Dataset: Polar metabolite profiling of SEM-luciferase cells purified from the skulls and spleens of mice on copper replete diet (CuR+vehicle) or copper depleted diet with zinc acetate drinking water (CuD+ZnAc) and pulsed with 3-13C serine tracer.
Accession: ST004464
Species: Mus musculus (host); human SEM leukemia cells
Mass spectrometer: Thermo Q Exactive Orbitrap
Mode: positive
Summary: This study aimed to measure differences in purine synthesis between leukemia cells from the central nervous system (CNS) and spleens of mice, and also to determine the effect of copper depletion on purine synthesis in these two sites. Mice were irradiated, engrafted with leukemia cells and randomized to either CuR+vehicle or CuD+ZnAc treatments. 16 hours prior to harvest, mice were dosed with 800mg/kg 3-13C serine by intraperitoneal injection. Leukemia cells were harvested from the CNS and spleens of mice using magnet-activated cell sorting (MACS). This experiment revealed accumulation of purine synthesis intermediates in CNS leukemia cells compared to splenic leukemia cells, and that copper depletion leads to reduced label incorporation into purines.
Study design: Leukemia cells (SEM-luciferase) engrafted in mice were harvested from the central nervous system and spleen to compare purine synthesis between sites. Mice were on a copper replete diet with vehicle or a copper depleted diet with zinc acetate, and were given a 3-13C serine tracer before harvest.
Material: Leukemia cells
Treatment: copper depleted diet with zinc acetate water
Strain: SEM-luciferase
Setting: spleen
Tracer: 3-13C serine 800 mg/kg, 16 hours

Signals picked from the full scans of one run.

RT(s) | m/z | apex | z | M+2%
473 | 708.480 | 2.0e5 | - | -
473 | 90.032 | 1.7e5 | - | -
474 | 419.059 | 6.4e5 | - | -
474 | 412.367 | 6.0e5 | 1 | -
474 | 131.081 | 5.7e5 | - | -
474 | 229.195 | 4.8e5 | - | -
474 | 270.095 | 3.2e5 | - | -
474 | 811.572 | 3.0e5 | - | -
474 | 310.099 | 2.2e5 | - | -
474 | 350.310 | 2.0e5 | - | -
474 | 167.081 | 1.8e5 | - | -
474 | 198.184 | 1.8e5 | - | -
475 | 354.320 | 3.3e5 | - | -
475 | 708.454 | 3.2e5 | - | -
475 | 526.107 | 2.6e5 | - | -
475 | 723.480 | 2.5e5 | - | -
475 | 687.114 | 2.5e5 | - | -
475 | 117.102 | 2.2e5 | - | -
475 | 232.038 | 2.2e5 | - | -
475 | 71.938 | 1.6e5 | - | -
476 | 488.328 | 6.1e5 | - | -
476 | 428.359 | 5.6e5 | - | -
476 | 605.138 | 4.4e5 | - | -
476 | 195.122 | 4.0e5 | - | -
476 | 526.397 | 3.5e5 | - | -
476 | 400.283 | 3.5e5 | - | -
476 | 285.085 | 3.1e5 | - | -
476 | 461.332 | 3.0e5 | - | -
476 | 227.180 | 2.9e5 | - | -
476 | 433.069 | 2.4e5 | - | -
476 | 454.093 | 2.3e5 | - | -
476 | 468.360 | 2.1e5 | - | -
476 | 128.143 | 2.1e5 | - | -
476 | 424.341 | 1.9e5 | - | -
476 | 143.081 | 1.7e5 | - | -
477 | 164.066 | 5.9e5 | - | -
477 | 358.055 | 5.1e5 | - | -
477 | 176.138 | 5.0e5 | - | -
477 | 386.006 | 4.4e5 | - | -
477 | 380.148 | 3.7e5 | - | -
